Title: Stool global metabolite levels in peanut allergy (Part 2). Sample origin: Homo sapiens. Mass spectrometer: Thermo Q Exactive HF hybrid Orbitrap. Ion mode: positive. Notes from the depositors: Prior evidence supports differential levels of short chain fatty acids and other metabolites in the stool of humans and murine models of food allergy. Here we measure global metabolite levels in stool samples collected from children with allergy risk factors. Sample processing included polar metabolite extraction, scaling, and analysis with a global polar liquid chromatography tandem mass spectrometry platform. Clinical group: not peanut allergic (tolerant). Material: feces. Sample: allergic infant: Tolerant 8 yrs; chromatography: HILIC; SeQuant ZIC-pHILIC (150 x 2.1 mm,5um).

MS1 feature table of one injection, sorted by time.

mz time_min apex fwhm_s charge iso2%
133.106 12.24 1.4e5 12 - -
146.980 12.24 1.3e5 11 - -
86.061 12.24 1.3e5 11 - -
158.045 12.24 1.3e5 12 - -
249.107 12.26 1.7e5 14 - -
354.200 12.26 1.5e5 17 - -
176.061 12.29 6.5e5 9 - -
176.144 12.29 3.5e5 10 1 -
199.088 12.29 2.5e5 17 - -
242.101 12.32 7.8e5 15 1 -
351.197 12.32 4.2e5 12 1 17
205.083 12.32 1.9e5 26 - -
351.200 12.34 4.8e5 9 1 15
179.070 12.34 4.5e5 13 - -
373.178 12.34 2.8e5 12 1 -
373.183 12.34 2.5e5 13 1 -
245.112 12.34 2.0e5 14 - -
178.090 12.34 2.0e5 14 - -
141.066 12.34 1.8e5 34 - -
136.097 12.34 1.6e5 26 - -
197.055 12.34 1.6e5 11 - -
201.160 12.34 1.5e5 12 - -
226.125 12.36 2.3e5 18 2 -
191.118 12.36 1.6e5 21 - -
245.114 12.36 1.6e5 11 - -
166.108 12.36 1.5e5 10 - -
133.098 12.36 1.5e5 11 - -
114.056 12.36 1.4e5 14 - -
140.034 12.36 1.4e5 9 - -
180.044 12.36 1.4e5 18 - -
197.056 12.36 1.3e5 14 - -
226.123 12.38 2.7e5 15 - -
272.170 12.38 2.5e5 34 - -
213.099 12.38 2.2e5 48 - -
70.066 12.38 2.0e5 8 - -
171.150 12.38 1.6e5 12 - -
248.159 12.38 1.4e5 14 - -
147.077 12.41 2.0e5 25 - -
191.155 12.41 1.5e5 31 - -
192.033 12.41 1.4e5 16 - -
168.068 12.43 2.4e5 7 - -
248.131 12.43 1.6e5 11 - -
160.097 12.45 5.6e5 20 1 -
102.128 12.45 2.8e5 22 - -
150.059 12.45 2.5e5 18 - -
272.173 12.45 2.4e5 34 - -
201.160 12.45 2.1e5 15 - -
360.174 12.45 1.9e5 16 - -
205.081 12.45 1.5e5 16 - -
166.108 12.45 1.3e5 30 - -
192.032 12.45 1.3e5 18 - -
146.981 12.45 1.3e5 17 - -
345.165 12.45 1.3e5 14 - -
261.143 12.47 2.2e5 12 - -
232.167 12.47 1.9e5 18 - -
285.143 12.47 1.5e5 15 - -
191.119 12.47 1.3e5 20 - -
168.069 12.50 3.6e5 15 1 -
261.146 12.50 1.9e5 12 - -
382.161 12.50 1.6e5 18 1 -
345.168 12.50 1.4e5 8 - -
118.063 12.52 2.9e5 15 - -
232.165 12.52 1.8e5 12 - -
382.157 12.52 1.8e5 16 1 -
152.129 12.52 1.6e5 18 - -
169.027 12.52 1.5e5 16 - -
130.051 12.52 1.4e5 15 - -
288.031 12.54 3.0e5 15 1 -
140.035 12.54 2.6e5 16 - -
244.165 12.54 2.3e5 33 - -
276.118 12.54 1.7e5 29 - -
182.103 12.54 1.4e5 9 - -
94.029 12.56 4.3e5 15 - -
241.083 12.56 2.6e5 13 - -
244.167 12.56 2.4e5 39 - -
276.120 12.56 1.8e5 29 - -
130.087 12.56 1.4e5 30 - -
342.164 12.56 1.4e5 30 1 -
186.059 12.56 1.3e5 16 - -
241.117 12.56 1.3e5 15 - -
163.051 12.59 7.2e5 16 1 -
204.099 12.59 2.7e5 15 - -
162.077 12.59 1.7e5 15 - -
167.990 12.61 3.5e5 11 1 -
166.087 12.61 3.0e5 187 - -
171.150 12.61 2.6e5 167 - -
204.097 12.61 2.3e5 19 - -
288.028 12.61 2.2e5 16 - -
163.133 12.61 1.9e5 71 - -
371.174 12.61 1.6e5 12 - -
185.590 12.61 1.4e5 16 2 -
214.090 12.61 1.4e5 68 - -
205.156 12.61 1.4e5 16 - -
127.069 12.63 5.2e5 13 - -
187.144 12.63 4.7e5 20 - -
205.155 12.63 1.7e5 17 - -
342.168 12.63 1.7e5 17 - -
160.134 12.63 1.7e5 20 - -
316.157 12.63 1.3e5 14 - -
167.991 12.65 2.3e5 8 - -
